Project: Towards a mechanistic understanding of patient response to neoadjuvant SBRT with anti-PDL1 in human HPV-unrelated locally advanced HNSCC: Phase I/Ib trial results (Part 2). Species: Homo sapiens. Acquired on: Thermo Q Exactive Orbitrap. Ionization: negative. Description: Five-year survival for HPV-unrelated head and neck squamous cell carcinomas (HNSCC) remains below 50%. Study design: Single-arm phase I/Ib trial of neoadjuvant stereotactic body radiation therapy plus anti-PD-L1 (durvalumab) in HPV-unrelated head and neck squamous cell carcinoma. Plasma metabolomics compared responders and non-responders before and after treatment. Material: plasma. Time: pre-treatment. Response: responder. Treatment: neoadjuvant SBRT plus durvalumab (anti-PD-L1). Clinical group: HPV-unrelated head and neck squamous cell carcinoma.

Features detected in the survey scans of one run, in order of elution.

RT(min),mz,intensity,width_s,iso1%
3.80,172.997,4.3e4,5,-
3.80,352.997,2.9e4,4,-
3.80,124.965,2.6e4,3,-
3.80,137.071,1.8e4,23,-
3.81,143.107,7.2e4,6,-
3.81,159.102,4.8e4,5,-
3.81,306.961,3.9e4,5,-
3.81,316.890,3.4e4,6,-
3.81,171.019,3.4e4,21,-
3.81,213.149,2.4e4,3,-
3.81,318.885,1.7e4,4,-
3.81,162.019,1.6e4,20,-
3.81,219.087,1.5e4,5,-
3.82,236.916,1.8e5,4,-
3.82,582.378,1.5e5,5,36
3.82,164.888,6.9e4,4,-
3.82,162.888,4.2e4,5,-
3.82,526.315,4.1e4,2,-
3.82,285.989,3.2e4,5,-
3.82,243.196,3.0e4,4,-
3.82,163.889,2.9e4,3,-
3.82,227.201,2.6e4,7,-
3.82,246.939,2.4e4,7,-
3.82,177.948,2.4e4,4,-
3.82,221.067,1.9e4,12,-
3.82,201.957,1.7e4,5,-
3.82,269.212,1.6e4,6,-
3.82,313.238,1.5e4,2,-
3.82,398.849,1.3e4,12,-
3.82,157.122,1.4e5,5,-
3.82,173.117,8.9e4,4,-
3.82,187.133,8.8e4,4,-
3.82,196.885,6.3e4,4,-
3.82,161.889,4.9e4,3,-
3.82,202.903,4.8e4,6,-
3.82,133.013,4.4e4,12,-
3.82,580.326,3.9e4,4,-
3.82,200.903,3.1e4,4,-
3.82,203.128,3.1e4,4,-
3.82,206.905,3.0e4,6,-
3.82,215.165,2.9e4,3,-
3.82,299.044,2.9e4,11,-
3.82,307.958,2.8e4,6,-
3.82,356.848,2.8e4,5,-
3.82,229.180,2.4e4,3,-
3.82,189.112,2.2e4,5,-
3.82,292.945,2.1e4,11,-
3.82,173.995,2.0e4,4,-
3.82,640.292,1.8e4,4,-
3.82,401.291,1.7e4,3,-
3.82,301.238,1.5e4,2,-
3.83,238.911,1.6e5,5,-
3.83,178.944,1.5e5,5,-
3.83,76.969,1.2e5,13,-
3.83,299.099,7.1e4,11,-
3.83,204.903,6.8e4,7,-
3.83,95.979,6.3e4,26,-
3.83,201.904,5.3e4,6,-
3.83,231.160,5.1e4,4,-
3.83,346.993,4.6e4,13,-
3.83,201.149,4.6e4,5,-
3.83,376.226,3.9e4,5,-
3.83,346.056,3.5e4,11,-
3.83,217.144,3.5e4,5,-
3.83,203.904,3.1e4,4,-
3.83,270.812,3.0e4,4,-
3.83,166.890,2.9e4,4,-
3.83,239.911,2.7e4,5,-
3.83,245.175,2.6e4,5,-
3.83,253.217,2.6e4,6,-
3.83,593.478,2.3e4,3,-
3.83,287.223,2.1e4,5,-
3.83,99.970,2.1e4,7,-
3.83,259.191,2.1e4,5,-
3.83,93.000,2.1e4,7,-
3.83,293.943,1.9e4,4,-
3.83,301.202,1.7e4,5,-
3.84,240.870,2.0e5,26,-
3.84,199.896,1.0e5,3,-
3.84,239.871,7.8e4,24,-
3.84,558.333,2.6e4,5,-
3.84,299.958,2.5e4,11,-
3.84,259.819,1.8e4,9,-
3.84,308.956,1.4e4,3,-
3.84,820.568,1.3e4,3,-
3.84,237.871,1.4e5,20,-
3.84,584.357,9.7e4,5,26
3.84,171.138,5.3e4,6,-
3.84,147.029,5.0e4,12,-
3.84,271.228,3.4e4,4,-
3.84,240.076,2.6e4,14,-
3.84,273.207,2.3e4,3,-
3.84,260.818,2.3e4,9,-
3.84,179.944,1.9e4,5,-
3.84,355.852,1.5e4,2,-
3.86,111.007,1.9e5,15,-
3.86,238.870,1.5e5,24,-
3.86,234.872,1.2e5,20,-
3.86,378.241,1.1e5,5,-
3.86,78.958,8.0e4,3,-
3.86,236.870,8.0e4,13,-
3.86,242.872,7.6e4,26,-
3.86,131.035,4.3e4,7,-
3.86,338.795,3.5e4,14,-
3.86,309.856,1.5e4,9,-
3.86,308.855,1.4e4,4,-
3.86,129.018,6.1e4,15,-
3.86,339.796,1.9e4,14,-
3.86,306.857,1.6e4,11,-
3.86,104.006,1.5e4,9,-
3.86,66.010,1.4e4,4,-
3.87,310.855,1.6e4,9,-
3.87,140.034,9.2e3,3,-
3.88,143.914,4.5e4,10,-
3.88,161.099,1.6e4,10,-
3.89,85.028,4.5e4,21,-
3.89,171.910,2.9e4,9,-
3.89,262.819,2.6e4,11,-
3.89,493.390,2.0e4,2,-
3.89,119.932,1.0e4,3,-
3.89,216.013,1.2e4,5,-
3.89,188.912,1.0e4,3,-
3.90,411.887,1.7e4,9,-
3.90,176.894,9.7e3,3,-
3.92,138.889,8.7e4,9,-
3.92,412.886,2.2e4,4,-
3.92,185.954,2.0e4,9,-
3.92,344.005,1.9e4,14,-
3.92,342.798,1.8e4,15,-
3.92,115.990,1.8e4,25,-
3.92,276.820,1.5e4,6,-
3.92,264.952,1.3e4,14,-
3.92,178.972,1.3e4,4,-
3.92,183.946,1.1e4,8,-
3.92,130.050,7.9e3,3,-
3.93,184.954,2.0e5,9,-
3.93,155.001,1.7e5,17,-
3.93,285.083,1.3e5,15,-
3.93,173.008,1.0e5,15,-
3.93,99.924,8.2e4,4,-
3.93,234.819,6.9e4,5,-
3.93,426.022,6.1e4,29,-
3.93,196.894,4.7e4,9,-
3.93,340.796,4.2e4,15,-
3.93,140.964,3.7e4,8,-
3.93,244.939,2.6e4,10,-
3.93,236.817,2.3e4,5,-
3.93,202.928,2.1e4,10,-
3.93,632.172,1.8e4,7,-
3.93,256.820,1.6e4,11,-
3.93,317.779,1.5e4,7,-
3.93,98.965,1.5e4,10,-
3.93,408.888,1.5e4,9,-
3.93,122.974,1.4e4,25,-
3.93,112.003,1.1e4,6,-
3.93,156.959,1.1e4,8,-
3.93,241.217,1.0e4,6,-
3.93,169.833,1.0e4,3,-
3.93,100.924,1.0e4,8,-
3.93,215.859,9.7e3,5,-
3.93,308.956,9.0e3,3,-
3.93,231.087,8.7e3,5,-
3.93,214.859,6.9e4,9,-
3.93,292.837,5.7e4,7,-
3.93,218.852,3.3e4,10,-
3.93,334.797,3.0e4,14,-
3.93,200.949,2.0e4,11,-
3.93,372.808,1.9e4,6,-
3.93,353.010,1.8e4,13,-
3.93,285.942,1.4e4,15,-
3.93,156.065,1.2e4,5,-
3.94,290.945,1.4e5,9,14
3.94,296.828,5.0e4,7,29
3.94,316.779,4.1e4,7,-
3.94,414.887,2.2e4,9,-
3.95,78.958,1.2e5,17,-
3.95,115.006,3.4e4,28,-
3.95,337.796,2.9e4,14,-
3.95,125.899,2.2e4,4,-
3.95,176.935,1.9e4,10,-
3.95,248.939,1.4e4,12,-
3.95,526.761,1.3e4,7,-
3.95,143.035,1.3e4,5,-
3.95,190.842,1.2e4,10,-
3.95,413.887,1.2e4,8,-
3.95,315.900,1.1e4,3,-
3.95,143.045,9.8e3,3,-
3.95,160.062,9.7e3,5,-
3.95,316.898,9.0e3,2,-
3.95,217.853,1.4e5,9,-
3.95,273.942,2.8e4,11,-
3.95,200.858,1.5e4,9,-
3.95,80.010,1.4e4,8,-
3.95,312.901,9.5e3,3,-
3.96,295.831,1.4e5,7,-
3.96,294.993,6.6e4,9,-
3.96,235.820,1.4e4,6,-
3.96,158.949,1.2e4,10,-
3.96,293.997,1.2e4,8,-
3.96,162.077,1.1e4,2,-
3.96,287.080,1.1e4,5,-
3.96,447.926,1.0e4,3,-
3.96,182.959,1.0e4,7,-
3.96,123.007,1.0e4,6,-
3.97,232.979,8.8e3,4,-
3.97,131.043,1.8e4,18,-
3.97,199.850,1.8e4,9,-
3.97,180.859,8.3e3,4,-
3.98,350.002,8.6e3,3,-
3.99,336.795,1.7e4,14,-
3.99,377.005,1.5e4,13,-
4.00,442.017,1.6e4,17,-
4.00,66.010,1.5e4,13,-
4.00,186.887,1.3e4,25,-
4.00,330.034,9.6e3,5,-
4.00,312.927,2.2e4,17,-
4.03,96.044,1.8e4,33,-
4.03,170.046,8.8e3,6,-
4.03,92.032,4.8e4,27,-
4.03,117.003,1.4e4,17,-
4.03,253.217,7.9e3,6,-
4.04,195.905,1.9e5,19,-
4.04,105.044,1.6e5,30,-
4.04,100.984,6.1e4,18,-
4.04,505.988,5.4e4,26,-
4.04,164.010,3.8e4,19,-
4.04,83.032,3.6e4,28,-
4.04,188.887,2.4e4,25,-
4.04,158.046,1.8e4,24,-
4.04,129.044,1.5e4,21,-
4.04,125.899,1.5e4,4,-
4.04,108.044,1.4e4,28,-
4.04,191.093,1.4e4,22,-
4.04,189.888,1.3e4,24,-
4.04,178.972,1.2e4,13,-
4.04,108.038,1.0e4,3,-
4.04,131.060,9.5e3,2,-
4.04,526.761,9.2e3,3,-
4.05,192.890,1.4e4,27,-
4.05,158.035,1.1e4,2,-
4.05,329.030,6.1e4,33,-
4.05,115.029,2.6e4,24,-
4.05,141.066,1.5e4,22,-
4.05,139.061,1.1e4,15,-
4.05,185.154,9.4e3,3,-
4.06,145.051,2.0e5,17,-
4.06,107.043,1.9e5,16,-
4.06,123.055,1.8e5,30,-
4.06,272.883,7.8e4,17,-
4.06,192.911,7.0e4,16,-
4.06,175.062,5.6e4,15,-
4.06,156.920,5.5e4,19,-
4.06,189.077,4.3e4,17,-
4.06,196.909,3.9e4,19,-
4.06,190.888,3.6e4,31,-
4.06,96.976,3.5e4,20,-
4.06,166.993,3.5e4,10,-
4.06,248.978,2.3e4,13,-
4.06,187.888,2.1e4,29,-
4.06,94.924,2.0e4,15,-
4.06,147.055,1.8e4,25,-
4.06,141.984,1.7e4,18,-
4.06,176.082,1.6e4,18,-
4.06,338.988,1.6e4,22,-
4.06,119.043,1.5e4,21,-
4.06,149.054,1.3e4,16,-
4.06,184.874,1.3e4,7,-
4.06,169.051,1.3e4,19,-
4.06,680.748,1.3e4,10,-
4.06,118.950,1.3e4,10,-
4.06,142.982,1.2e4,23,-
4.06,103.029,1.2e4,21,-
4.06,176.894,1.1e4,7,-
4.06,162.077,1.1e4,13,-
4.06,98.043,1.0e4,12,-
4.06,164.065,9.9e3,8,-
4.06,211.921,8.9e3,6,-
4.06,222.936,8.9e3,4,-
4.07,99.005,6.7e4,20,-
4.07,74.960,3.9e4,9,-
4.07,138.909,3.7e4,23,-
4.07,92.927,3.3e4,10,-
4.07,174.886,2.2e4,8,-
4.07,369.982,1.7e4,17,-
4.07,169.011,1.4e4,15,-
4.07,196.072,1.0e4,2,-
4.07,196.868,1.0e4,10,-
4.07,172.051,8.4e3,15,-
4.07,200.910,8.0e3,3,-
4.07,160.062,1.4e4,7,-
4.07,207.945,1.3e4,27,-
4.07,188.057,1.2e4,13,-
4.07,230.104,1.2e4,4,-
4.07,172.070,1.2e4,7,-
4.07,188.093,9.8e3,5,-
4.08,273.883,1.9e4,15,-
4.08,234.983,1.7e4,15,-
4.09,181.008,1.2e4,7,-
4.09,128.979,9.9e3,7,-
4.09,118.968,8.7e3,6,-
4.09,141.016,1.5e5,8,-
4.09,259.007,3.1e4,10,-
4.09,232.965,2.8e4,6,-
4.09,184.915,2.4e4,8,-
4.09,188.938,1.7e4,7,-
4.09,146.054,1.7e4,9,-
4.09,180.925,1.6e4,9,-
4.09,270.960,1.6e4,14,-
4.09,154.927,1.4e4,14,-
4.09,295.004,1.3e4,9,-
4.09,217.072,1.1e4,11,-
4.10,162.967,2.2e5,15,-
4.10,148.050,1.7e5,17,-
4.10,163.061,1.2e5,13,-
4.10,134.972,1.1e5,12,-
4.10,213.001,1.1e5,14,-
4.10,102.955,9.1e4,13,-
4.10,152.977,8.9e4,8,-
4.10,144.922,8.0e4,18,-
4.10,162.066,6.7e4,13,-
4.10,176.983,6.0e4,12,-
4.10,133.039,5.5e4,24,-
4.10,218.949,4.8e4,8,-
4.10,135.055,4.6e4,21,-
4.10,190.954,4.6e4,8,-
4.10,206.897,4.0e4,9,-
4.10,146.035,3.9e4,21,-
4.10,164.956,3.5e4,17,-
4.10,240.945,3.2e4,14,-
4.10,162.959,3.2e4,6,-
4.10,190.073,2.9e4,9,-
4.10,174.946,2.9e4,37,-
4.10,128.958,2.6e4,12,-
4.10,180.972,2.6e4,9,-
4.10,116.971,2.2e4,11,-
4.10,402.995,2.2e4,29,-
4.10,184.889,2.0e4,26,-
4.10,151.061,2.0e4,14,-
4.10,157.011,2.0e4,11,-
4.10,94.040,2.0e4,15,-
4.10,121.059,1.9e4,26,-
4.10,204.970,1.8e4,6,-
4.10,156.954,1.8e4,5,-
4.10,178.902,1.8e4,12,-
4.10,143.035,1.7e4,15,-
4.10,194.988,1.5e4,9,-
4.10,214.073,1.5e4,12,-
4.10,158.035,1.4e4,10,-
4.10,122.071,1.4e4,7,-
4.10,351.012,1.4e4,13,-
4.10,210.078,1.4e4,17,-
4.10,114.988,1.4e4,12,-
4.10,482.961,1.4e4,25,-
4.10,178.962,1.4e4,8,-
4.10,228.088,1.4e4,13,-
4.10,152.082,1.3e4,20,-
4.10,208.920,1.3e4,8,-
4.10,119.035,1.3e4,14,-
4.10,164.963,1.3e4,7,-
4.10,181.072,1.2e4,11,-
4.10,368.985,1.2e4,13,-
4.10,142.948,1.2e4,11,-
4.10,272.958,1.2e4,7,-
4.10,123.066,1.2e4,12,-
4.10,110.071,1.2e4,18,-
4.10,220.913,1.2e4,8,-
4.10,228.931,1.1e4,4,-
4.10,122.966,1.0e4,4,-
4.10,155.946,1.0e4,19,-
4.10,149.071,9.0e3,4,-
4.10,232.979,8.5e3,3,-
4.11,131.035,1.0e5,16,-
4.11,149.046,5.6e4,14,-
4.11,160.051,4.8e4,14,-
4.11,280.989,4.2e4,10,-
4.11,94.028,4.2e4,24,-
4.11,107.037,3.0e4,16,-
4.11,187.062,3.0e4,15,-
4.11,152.938,2.8e4,12,-
4.11,191.056,2.4e4,18,-
4.11,174.066,2.4e4,13,-
4.11,153.066,1.4e4,15,-
4.11,124.058,1.4e4,22,-
4.11,192.077,1.3e4,13,-
4.11,76.957,1.3e4,13,-
4.11,198.965,1.1e4,3,-
4.11,219.088,9.8e3,11,-
4.11,302.970,6.9e3,3,-
4.11,104.952,2.9e4,13,-
4.11,205.072,2.4e4,12,-
4.11,204.088,1.4e4,16,-
4.11,112.050,1.3e4,16,-
4.11,142.061,8.2e3,3,-
4.11,165.055,8.1e3,20,-
4.12,113.988,3.0e4,11,-
4.12,92.013,1.0e4,23,-
4.13,178.061,3.8e4,17,-
4.13,193.072,2.5e4,16,-
4.13,184.949,2.4e4,10,-
4.13,137.045,2.2e4,20,-
